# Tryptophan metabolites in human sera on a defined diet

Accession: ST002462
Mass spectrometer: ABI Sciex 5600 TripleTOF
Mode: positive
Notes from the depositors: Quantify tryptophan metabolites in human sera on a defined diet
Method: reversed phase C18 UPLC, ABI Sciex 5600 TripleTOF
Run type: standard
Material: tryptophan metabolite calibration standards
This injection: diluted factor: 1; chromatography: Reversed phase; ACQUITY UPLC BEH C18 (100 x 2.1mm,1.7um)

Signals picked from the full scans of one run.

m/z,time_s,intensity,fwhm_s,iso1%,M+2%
265.896,16,1.5e2,21,-,-
144.975,16,1.5e2,14,-,-
163.090,16,6.8e1,25,-,-
223.195,16,6.3e1,23,-,-
246.893,19,1.1e2,14,-,-
331.924,19,9.6e1,18,-,-
464.496,25,2.4e2,18,-,-
259.916,25,1.7e2,11,-,-
187.083,25,1.7e2,30,-,-
199.192,25,1.6e2,34,-,-
253.208,25,1.6e2,46,-,-
227.166,25,1.6e2,18,-,-
270.313,25,1.5e2,11,-,-
157.114,25,1.4e2,7,-,-
190.128,25,1.2e2,18,-,-
257.277,25,1.2e2,21,-,-
207.974,25,1.2e2,21,-,-
243.992,25,1.1e2,25,-,-
227.226,25,1.1e2,28,-,-
99.125,25,9.9e1,11,-,-
137.003,25,8.7e1,9,-,-
169.926,25,8.6e1,14,-,-
161.113,25,7.3e1,9,-,-
169.069,25,6.7e1,23,-,-
81.944,25,6.5e1,18,-,-
199.131,28,1.0e2,14,-,-
155.019,28,7.3e1,28,-,-
135.009,30,2.4e2,12,-,-
260.916,30,1.5e2,21,-,-
128.082,30,1.3e2,14,-,-
144.996,30,8.3e1,14,-,-
115.062,30,7.0e1,16,-,-
103.967,35,1.6e2,37,-,-
138.069,35,1.6e2,16,-,-
109.038,35,1.2e2,53,-,-
185.112,35,1.1e2,11,-,-
130.084,35,1.0e2,18,-,-
165.079,35,9.7e1,21,-,-
161.982,35,7.2e1,23,-,-
123.129,35,6.3e1,23,-,-
